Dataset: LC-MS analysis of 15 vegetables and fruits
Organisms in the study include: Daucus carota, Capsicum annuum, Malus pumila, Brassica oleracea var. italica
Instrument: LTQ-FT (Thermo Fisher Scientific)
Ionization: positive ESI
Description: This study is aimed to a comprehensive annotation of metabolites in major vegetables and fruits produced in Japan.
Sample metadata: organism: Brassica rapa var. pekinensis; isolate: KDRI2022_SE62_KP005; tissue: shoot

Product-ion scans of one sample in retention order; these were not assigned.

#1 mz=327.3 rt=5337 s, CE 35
Trace [up to 5%] at m/z 292.3, 214.0.
Minor [5 to 25%] at m/z 297.1, 282.1, 250.2.
Dominant [over 60%] at m/z 310.2.

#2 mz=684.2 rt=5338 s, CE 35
Trace [up to 5%] at m/z 665.5, 325.0.
Minor [5 to 25%] at m/z 355.1, 281.1, 221.0.
Major [25 to 60%] at m/z 341.0.
Dominant [over 60%] at m/z 429.0.

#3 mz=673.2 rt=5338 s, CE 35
Minor [5 to 25%] at m/z 233.1.
Major [25 to 60%] at m/z 656.2, 637.2, 623.9, 613.3, 532.1, 531.3, 398.0.
Dominant [over 60%] at m/z 655.1, 654.3.

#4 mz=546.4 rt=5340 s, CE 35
Major [25 to 60%] at m/z 184.0.
Dominant [over 60%] at m/z 528.4.

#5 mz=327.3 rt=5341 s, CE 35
Trace [up to 5%] at m/z 228.2.
Minor [5 to 25%] at m/z 297.1, 282.1, 250.2.
Dominant [over 60%] at m/z 310.2.

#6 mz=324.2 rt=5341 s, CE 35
Dominant [over 60%] at m/z 268.1.

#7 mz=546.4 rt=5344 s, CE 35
Major [25 to 60%] at m/z 529.5, 184.0.
Dominant [over 60%] at m/z 528.4.

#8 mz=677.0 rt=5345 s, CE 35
Major [25 to 60%] at m/z 659.1, 649.2, 644.6, 640.7, 631.4, 628.3, 562.2, 537.1, 326.3.
Dominant [over 60%] at m/z 658.3.

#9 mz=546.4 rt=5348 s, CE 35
Major [25 to 60%] at m/z 529.4, 184.0.
Dominant [over 60%] at m/z 528.3.

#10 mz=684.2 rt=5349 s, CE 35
Trace [up to 5%] at m/z 358.7, 281.0, 267.2.
Minor [5 to 25%] at m/z 625.4, 355.1, 325.1.
Major [25 to 60%] at m/z 341.0.
Dominant [over 60%] at m/z 429.0.

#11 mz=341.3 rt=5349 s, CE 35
Minor [5 to 25%] at m/z 307.3.
Dominant [over 60%] at m/z 325.3.

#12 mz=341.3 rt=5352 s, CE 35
Dominant [over 60%] at m/z 323.2.

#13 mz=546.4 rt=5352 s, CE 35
Trace [up to 5%] at m/z 185.0.
Major [25 to 60%] at m/z 529.4, 184.1.
Dominant [over 60%] at m/z 528.4.

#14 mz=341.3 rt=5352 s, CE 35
Trace [up to 5%] at m/z 249.3.
Minor [5 to 25%] at m/z 307.2.
Dominant [over 60%] at m/z 325.3.

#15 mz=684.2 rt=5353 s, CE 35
Trace [up to 5%] at m/z 665.5.
Minor [5 to 25%] at m/z 355.1, 325.1.
Major [25 to 60%] at m/z 341.0.
Dominant [over 60%] at m/z 429.1.

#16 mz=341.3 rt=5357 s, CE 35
Trace [up to 5%] at m/z 307.2, 301.2.
Dominant [over 60%] at m/z 325.2.

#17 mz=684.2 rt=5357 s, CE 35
Trace [up to 5%] at m/z 445.1, 221.1.
Minor [5 to 25%] at m/z 665.6, 358.3, 355.1, 325.1, 267.0, 222.9.
Major [25 to 60%] at m/z 341.1.
Dominant [over 60%] at m/z 429.1.

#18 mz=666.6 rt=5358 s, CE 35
Minor [5 to 25%] at m/z 631.4, 598.5, 580.7, 505.1, 472.3, 239.2.
Major [25 to 60%] at m/z 649.3, 610.6, 561.2.
Dominant [over 60%] at m/z 648.3.

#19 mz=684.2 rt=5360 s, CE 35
Trace [up to 5%] at m/z 665.5, 280.8.
Minor [5 to 25%] at m/z 355.0, 325.0.
Major [25 to 60%] at m/z 341.0.
Dominant [over 60%] at m/z 429.1.

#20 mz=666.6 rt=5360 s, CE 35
Minor [5 to 25%] at m/z 625.4, 570.5, 494.3, 393.4.
Major [25 to 60%] at m/z 630.0, 610.5, 568.7, 536.9.
Dominant [over 60%] at m/z 649.3, 648.5.

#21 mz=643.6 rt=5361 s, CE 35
Minor [5 to 25%] at m/z 558.7, 546.8, 512.2, 387.2, 337.1, 219.3.
Major [25 to 60%] at m/z 626.4, 545.3, 336.4.
Dominant [over 60%] at m/z 625.5.

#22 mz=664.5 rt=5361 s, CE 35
Minor [5 to 25%] at m/z 646.6, 603.2, 535.1, 413.1, 321.1.
Major [25 to 60%] at m/z 607.5, 552.5, 551.8.
Dominant [over 60%] at m/z 647.4, 608.4.

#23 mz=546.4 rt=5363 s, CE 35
Major [25 to 60%] at m/z 184.1.
Dominant [over 60%] at m/z 528.3.

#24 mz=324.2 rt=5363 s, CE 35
Dominant [over 60%] at m/z 268.2.

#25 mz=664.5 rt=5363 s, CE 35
Minor [5 to 25%] at m/z 603.3, 551.5, 491.3, 321.2, 277.2.
Major [25 to 60%] at m/z 646.8, 607.6, 552.4.
Dominant [over 60%] at m/z 647.4, 608.4.

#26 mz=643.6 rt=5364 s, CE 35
Minor [5 to 25%] at m/z 610.9, 589.1, 533.2, 515.4, 508.4, 433.1, 383.1, 308.6, 293.1.
Dominant [over 60%] at m/z 625.4.

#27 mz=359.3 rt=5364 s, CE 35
Minor [5 to 25%] at m/z 265.3, 251.3, 247.4.
Dominant [over 60%] at m/z 341.3.

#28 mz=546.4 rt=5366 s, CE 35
Major [25 to 60%] at m/z 184.0.
Dominant [over 60%] at m/z 528.4.

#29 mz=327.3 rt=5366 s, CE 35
Trace [up to 5%] at m/z 292.3, 228.1, 128.9.
Minor [5 to 25%] at m/z 297.2, 282.3, 250.2, 214.0.
Dominant [over 60%] at m/z 310.2.

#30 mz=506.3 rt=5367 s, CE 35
Trace [up to 5%] at m/z 489.2, 445.1.
Dominant [over 60%] at m/z 488.2, 365.3.

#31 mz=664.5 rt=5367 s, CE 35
Minor [5 to 25%] at m/z 646.4, 607.4, 576.1, 558.9, 551.0, 535.1, 277.1.
Major [25 to 60%] at m/z 552.3.
Dominant [over 60%] at m/z 647.3, 608.2.

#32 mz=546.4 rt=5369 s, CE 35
Major [25 to 60%] at m/z 184.1.
Dominant [over 60%] at m/z 528.4.

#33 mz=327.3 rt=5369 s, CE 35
Trace [up to 5%] at m/z 297.2, 214.1.
Minor [5 to 25%] at m/z 292.2, 282.3, 250.2.
Dominant [over 60%] at m/z 310.2.

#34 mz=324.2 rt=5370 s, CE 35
Dominant [over 60%] at m/z 268.1.

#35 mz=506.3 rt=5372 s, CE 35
Trace [up to 5%] at m/z 475.0.
Minor [5 to 25%] at m/z 445.1, 291.2.
Dominant [over 60%] at m/z 488.2, 365.4.

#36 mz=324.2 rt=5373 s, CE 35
Dominant [over 60%] at m/z 268.2.

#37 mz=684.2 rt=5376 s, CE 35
Minor [5 to 25%] at m/z 666.4, 625.5, 358.7, 355.9, 354.9, 251.0.
Major [25 to 60%] at m/z 342.0, 341.0.
Dominant [over 60%] at m/z 430.0, 429.0.

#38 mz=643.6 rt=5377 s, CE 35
Minor [5 to 25%] at m/z 610.5, 576.2, 568.9, 558.8, 545.6, 440.8, 376.7.
Major [25 to 60%] at m/z 608.0, 583.5.
Dominant [over 60%] at m/z 625.5.

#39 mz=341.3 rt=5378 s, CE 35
Trace [up to 5%] at m/z 305.3.
Dominant [over 60%] at m/z 323.3.

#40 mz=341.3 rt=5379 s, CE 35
Trace [up to 5%] at m/z 307.4, 249.1.
Dominant [over 60%] at m/z 325.3.

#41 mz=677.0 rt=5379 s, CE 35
Major [25 to 60%] at m/z 643.3, 483.2, 329.4, 245.4.
Dominant [over 60%] at m/z 659.3, 658.5, 641.5, 633.4, 630.8, 506.0.

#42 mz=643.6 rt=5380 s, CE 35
Minor [5 to 25%] at m/z 590.3, 436.3, 416.5, 399.1, 356.1, 335.4, 315.3.
Major [25 to 60%] at m/z 601.4, 597.5.
Dominant [over 60%] at m/z 625.3.

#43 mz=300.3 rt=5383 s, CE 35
Dominant [over 60%] at m/z 282.2.

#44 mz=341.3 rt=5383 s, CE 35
Minor [5 to 25%] at m/z 307.2.
Dominant [over 60%] at m/z 325.3.

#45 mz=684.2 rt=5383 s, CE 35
Trace [up to 5%] at m/z 665.6.
Minor [5 to 25%] at m/z 358.7, 355.0, 324.9.
Major [25 to 60%] at m/z 341.0.
Dominant [over 60%] at m/z 428.9.

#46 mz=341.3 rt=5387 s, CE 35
Dominant [over 60%] at m/z 323.2.

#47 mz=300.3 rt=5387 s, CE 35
Dominant [over 60%] at m/z 282.3.

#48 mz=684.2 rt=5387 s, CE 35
Trace [up to 5%] at m/z 666.5.
Minor [5 to 25%] at m/z 358.6, 355.0, 325.1, 281.1, 266.9.
Dominant [over 60%] at m/z 429.0, 341.1.

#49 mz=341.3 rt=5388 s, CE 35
Minor [5 to 25%] at m/z 307.2.
Dominant [over 60%] at m/z 325.2.

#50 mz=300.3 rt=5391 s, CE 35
Dominant [over 60%] at m/z 282.2.

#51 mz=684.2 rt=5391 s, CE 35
Trace [up to 5%] at m/z 325.1.
Minor [5 to 25%] at m/z 358.7, 355.1.
Major [25 to 60%] at m/z 341.0.
Dominant [over 60%] at m/z 429.0.

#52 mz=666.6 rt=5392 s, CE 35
Minor [5 to 25%] at m/z 635.3, 432.3.
Major [25 to 60%] at m/z 657.5, 649.1, 627.4, 617.2, 610.6, 592.3, 316.2.
Dominant [over 60%] at m/z 648.5.

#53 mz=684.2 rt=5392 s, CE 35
Minor [5 to 25%] at m/z 666.4, 625.5, 358.8, 356.1, 355.1, 207.2.
Major [25 to 60%] at m/z 342.1.
Dominant [over 60%] at m/z 430.0, 428.9, 341.0.

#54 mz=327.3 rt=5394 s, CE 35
Trace [up to 5%] at m/z 214.1, 128.9.
Minor [5 to 25%] at m/z 292.3, 282.1, 250.3.
Dominant [over 60%] at m/z 310.2.

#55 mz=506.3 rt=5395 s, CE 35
Trace [up to 5%] at m/z 489.2, 457.1, 365.8.
Minor [5 to 25%] at m/z 470.1.
Major [25 to 60%] at m/z 365.2.
Dominant [over 60%] at m/z 488.2.

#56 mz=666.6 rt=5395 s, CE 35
Minor [5 to 25%] at m/z 620.6.
Major [25 to 60%] at m/z 649.5, 648.8, 629.4, 617.4, 610.2, 586.5, 552.2, 319.0.
Dominant [over 60%] at m/z 648.2.

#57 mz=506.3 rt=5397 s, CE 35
Minor [5 to 25%] at m/z 489.3, 291.3.
Dominant [over 60%] at m/z 488.2, 365.3.

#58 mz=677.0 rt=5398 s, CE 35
Minor [5 to 25%] at m/z 641.0, 636.1, 617.1, 423.2, 265.7.
Major [25 to 60%] at m/z 659.6, 603.3, 473.7, 325.1.
Dominant [over 60%] at m/z 658.6.

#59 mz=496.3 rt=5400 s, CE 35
Major [25 to 60%] at m/z 184.1.
Dominant [over 60%] at m/z 478.3.

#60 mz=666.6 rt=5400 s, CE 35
Minor [5 to 25%] at m/z 649.0, 631.6, 506.1, 352.0, 313.3.
Major [25 to 60%] at m/z 630.1, 543.6, 466.1, 329.2.
Dominant [over 60%] at m/z 648.3.

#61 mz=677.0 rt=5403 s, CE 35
Minor [5 to 25%] at m/z 535.5, 467.2, 251.2.
Major [25 to 60%] at m/z 641.2, 617.5, 504.3, 439.8, 333.1.
Dominant [over 60%] at m/z 659.6, 658.5.

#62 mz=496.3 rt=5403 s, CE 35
Minor [5 to 25%] at m/z 185.0, 184.0.
Dominant [over 60%] at m/z 479.3.

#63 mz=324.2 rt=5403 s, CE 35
Dominant [over 60%] at m/z 268.1.

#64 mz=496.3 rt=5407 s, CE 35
Major [25 to 60%] at m/z 184.0.
Dominant [over 60%] at m/z 478.4.

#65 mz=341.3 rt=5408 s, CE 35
Trace [up to 5%] at m/z 247.2.
Minor [5 to 25%] at m/z 305.3.
Dominant [over 60%] at m/z 323.3.

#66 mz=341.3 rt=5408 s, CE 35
Trace [up to 5%] at m/z 307.2.
Dominant [over 60%] at m/z 325.2.

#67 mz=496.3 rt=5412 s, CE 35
Minor [5 to 25%] at m/z 185.0.
Major [25 to 60%] at m/z 478.5, 184.0.
Dominant [over 60%] at m/z 479.4.

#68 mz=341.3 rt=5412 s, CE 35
Dominant [over 60%] at m/z 323.3.

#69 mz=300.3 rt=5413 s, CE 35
Dominant [over 60%] at m/z 282.2.

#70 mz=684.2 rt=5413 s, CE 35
Trace [up to 5%] at m/z 666.3, 625.3, 444.9, 267.0.
Minor [5 to 25%] at m/z 355.0, 325.0, 281.1.
Major [25 to 60%] at m/z 341.0.
Dominant [over 60%] at m/z 428.9.

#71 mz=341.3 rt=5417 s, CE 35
Dominant [over 60%] at m/z 323.2.

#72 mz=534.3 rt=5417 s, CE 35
Trace [up to 5%] at m/z 520.7, 305.3.
Minor [5 to 25%] at m/z 515.7, 474.7, 184.0.
Major [25 to 60%] at m/z 516.5.
Dominant [over 60%] at m/z 475.3.

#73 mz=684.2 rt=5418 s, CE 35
Trace [up to 5%] at m/z 358.4, 325.0.
Minor [5 to 25%] at m/z 355.1, 267.1.
Major [25 to 60%] at m/z 341.0.
Dominant [over 60%] at m/z 429.0.

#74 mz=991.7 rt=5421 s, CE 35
Minor [5 to 25%] at m/z 599.3, 510.4.
Major [25 to 60%] at m/z 478.4.
Dominant [over 60%] at m/z 496.3.

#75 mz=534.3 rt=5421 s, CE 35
Trace [up to 5%] at m/z 488.3.
Minor [5 to 25%] at m/z 515.5, 184.0.
Major [25 to 60%] at m/z 516.4.
Dominant [over 60%] at m/z 475.2.

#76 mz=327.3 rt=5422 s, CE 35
Minor [5 to 25%] at m/z 282.3.
Dominant [over 60%] at m/z 310.2.

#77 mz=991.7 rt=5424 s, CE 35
Minor [5 to 25%] at m/z 599.4, 510.4.
Major [25 to 60%] at m/z 478.3.
Dominant [over 60%] at m/z 496.4.

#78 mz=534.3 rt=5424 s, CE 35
Trace [up to 5%] at m/z 432.3, 184.1.
Minor [5 to 25%] at m/z 516.4.
Dominant [over 60%] at m/z 475.2.

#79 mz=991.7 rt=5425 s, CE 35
Trace [up to 5%] at m/z 510.4.
Minor [5 to 25%] at m/z 599.2, 479.4.
Major [25 to 60%] at m/z 497.3, 478.4.
Dominant [over 60%] at m/z 496.3.

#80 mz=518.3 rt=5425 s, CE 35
Minor [5 to 25%] at m/z 500.3, 431.0, 183.9.
Major [25 to 60%] at m/z 487.1.
Dominant [over 60%] at m/z 459.2.

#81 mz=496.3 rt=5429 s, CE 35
Major [25 to 60%] at m/z 184.1.
Dominant [over 60%] at m/z 478.3.

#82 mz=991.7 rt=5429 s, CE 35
Minor [5 to 25%] at m/z 599.4, 510.4.
Major [25 to 60%] at m/z 478.5.
Dominant [over 60%] at m/z 496.3.

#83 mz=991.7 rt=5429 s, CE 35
Minor [5 to 25%] at m/z 599.3, 510.4, 497.4, 479.4.
Major [25 to 60%] at m/z 478.4.
Dominant [over 60%] at m/z 496.3.

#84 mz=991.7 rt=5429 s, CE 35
Minor [5 to 25%] at m/z 601.4, 600.4, 599.5, 510.4, 480.5.
Major [25 to 60%] at m/z 498.3, 479.4, 478.4.
Dominant [over 60%] at m/z 497.3, 496.3.

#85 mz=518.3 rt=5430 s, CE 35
Minor [5 to 25%] at m/z 500.4, 431.2.
Major [25 to 60%] at m/z 487.2.
Dominant [over 60%] at m/z 459.3.

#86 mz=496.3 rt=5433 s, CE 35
Major [25 to 60%] at m/z 184.0.
Dominant [over 60%] at m/z 478.4.

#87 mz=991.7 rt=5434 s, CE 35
Minor [5 to 25%] at m/z 599.2, 510.4, 497.3, 479.4.
Major [25 to 60%] at m/z 478.4.
Dominant [over 60%] at m/z 496.3.

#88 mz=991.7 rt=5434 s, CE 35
Minor [5 to 25%] at m/z 600.3, 599.3, 511.3, 510.4, 480.5.
Major [25 to 60%] at m/z 498.4, 479.4, 478.4.
Dominant [over 60%] at m/z 497.3, 496.3.

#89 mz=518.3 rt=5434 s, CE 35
Minor [5 to 25%] at m/z 500.4, 431.1.
Major [25 to 60%] at m/z 487.1.
Dominant [over 60%] at m/z 459.2.

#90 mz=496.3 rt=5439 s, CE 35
Major [25 to 60%] at m/z 184.0.
Dominant [over 60%] at m/z 478.3.

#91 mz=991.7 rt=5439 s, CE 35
Minor [5 to 25%] at m/z 600.3, 599.3, 511.5, 510.4, 498.4, 480.4.
Major [25 to 60%] at m/z 479.4, 478.3.
Dominant [over 60%] at m/z 497.3, 496.3.

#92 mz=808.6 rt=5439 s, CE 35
Minor [5 to 25%] at m/z 419.4, 313.4.
Dominant [over 60%] at m/z 496.4.

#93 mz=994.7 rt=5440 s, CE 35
Minor [5 to 25%] at m/z 601.2, 512.5, 481.5.
Major [25 to 60%] at m/z 499.5, 480.4, 479.3, 478.4.
Dominant [over 60%] at m/z 498.4, 497.3, 496.3.

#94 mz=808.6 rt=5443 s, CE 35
Minor [5 to 25%] at m/z 419.4, 313.3.
Dominant [over 60%] at m/z 496.3.

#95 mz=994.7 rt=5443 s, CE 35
Minor [5 to 25%] at m/z 601.4, 600.3, 481.5.
Major [25 to 60%] at m/z 499.4, 480.5, 479.3, 478.4.
Dominant [over 60%] at m/z 498.3, 497.3, 496.3.

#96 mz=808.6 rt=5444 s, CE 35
Trace [up to 5%] at m/z 420.3.
Minor [5 to 25%] at m/z 419.3, 313.3.
Major [25 to 60%] at m/z 497.4.
Dominant [over 60%] at m/z 496.4.

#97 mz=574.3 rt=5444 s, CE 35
Trace [up to 5%] at m/z 555.8, 313.4.
Minor [5 to 25%] at m/z 556.5, 243.9, 185.0, 182.0.
Dominant [over 60%] at m/z 262.0.

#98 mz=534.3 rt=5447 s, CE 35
Minor [5 to 25%] at m/z 516.4, 488.4.
Dominant [over 60%] at m/z 475.2.

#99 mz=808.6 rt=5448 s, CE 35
Minor [5 to 25%] at m/z 419.3, 313.3.
Dominant [over 60%] at m/z 496.4.

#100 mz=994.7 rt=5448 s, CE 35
Minor [5 to 25%] at m/z 600.3, 511.4, 481.3, 478.4.
Major [25 to 60%] at m/z 499.3, 496.3, 480.4, 479.4.
Dominant [over 60%] at m/z 498.4, 497.4.

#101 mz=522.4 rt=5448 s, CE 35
Dominant [over 60%] at m/z 504.3, 184.0.

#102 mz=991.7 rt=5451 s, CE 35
Minor [5 to 25%] at m/z 599.3, 510.5.
Major [25 to 60%] at m/z 478.5.
Dominant [over 60%] at m/z 496.4.

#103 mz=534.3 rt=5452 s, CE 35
Minor [5 to 25%] at m/z 516.4, 184.1.
Dominant [over 60%] at m/z 475.2.

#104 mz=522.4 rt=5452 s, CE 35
Dominant [over 60%] at m/z 504.4, 184.0.

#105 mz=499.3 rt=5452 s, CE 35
Minor [5 to 25%] at m/z 479.5, 186.1, 185.0, 184.0.
Dominant [over 60%] at m/z 481.3.

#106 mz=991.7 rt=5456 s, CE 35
Minor [5 to 25%] at m/z 599.3, 510.5.
Major [25 to 60%] at m/z 478.3.
Dominant [over 60%] at m/z 496.3.

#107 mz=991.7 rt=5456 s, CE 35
Minor [5 to 25%] at m/z 599.2, 510.3, 497.4.
Major [25 to 60%] at m/z 478.3.
Dominant [over 60%] at m/z 496.3.

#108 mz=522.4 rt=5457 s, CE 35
Dominant [over 60%] at m/z 504.4, 184.0.

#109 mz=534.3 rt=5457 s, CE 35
Minor [5 to 25%] at m/z 516.3.
Dominant [over 60%] at m/z 475.3.

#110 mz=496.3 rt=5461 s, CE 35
Major [25 to 60%] at m/z 184.1.
Dominant [over 60%] at m/z 478.4.

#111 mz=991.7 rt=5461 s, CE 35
Trace [up to 5%] at m/z 510.4.
Minor [5 to 25%] at m/z 599.3.
Major [25 to 60%] at m/z 478.4.
Dominant [over 60%] at m/z 496.3.

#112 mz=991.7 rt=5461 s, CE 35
Minor [5 to 25%] at m/z 599.2, 510.3, 497.4, 479.4.
Major [25 to 60%] at m/z 478.4.
Dominant [over 60%] at m/z 496.3.

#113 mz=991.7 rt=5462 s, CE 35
Minor [5 to 25%] at m/z 600.2, 599.3, 511.4, 510.4, 498.4.
Major [25 to 60%] at m/z 479.3, 478.4.
Dominant [over 60%] at m/z 497.3, 496.3.

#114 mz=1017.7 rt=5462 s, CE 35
Trace [up to 5%] at m/z 521.8.
Minor [5 to 25%] at m/z 958.5, 625.4, 510.4, 504.4.
Major [25 to 60%] at m/z 522.4, 478.4.
Dominant [over 60%] at m/z 496.3.

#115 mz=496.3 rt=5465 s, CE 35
Major [25 to 60%] at m/z 184.0.
Dominant [over 60%] at m/z 478.3.

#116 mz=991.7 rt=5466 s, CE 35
Minor [5 to 25%] at m/z 599.3, 510.4, 497.3, 479.4.
Major [25 to 60%] at m/z 478.4.
Dominant [over 60%] at m/z 496.3.

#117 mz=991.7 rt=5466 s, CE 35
Minor [5 to 25%] at m/z 600.2, 599.3, 511.3, 510.4, 498.3, 480.4.
Major [25 to 60%] at m/z 479.3, 478.4.
Dominant [over 60%] at m/z 497.3, 496.3.

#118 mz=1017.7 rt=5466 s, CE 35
Trace [up to 5%] at m/z 679.4.
Minor [5 to 25%] at m/z 958.4, 625.1, 510.5, 504.3.
Major [25 to 60%] at m/z 478.3.
Dominant [over 60%] at m/z 522.3, 496.4.
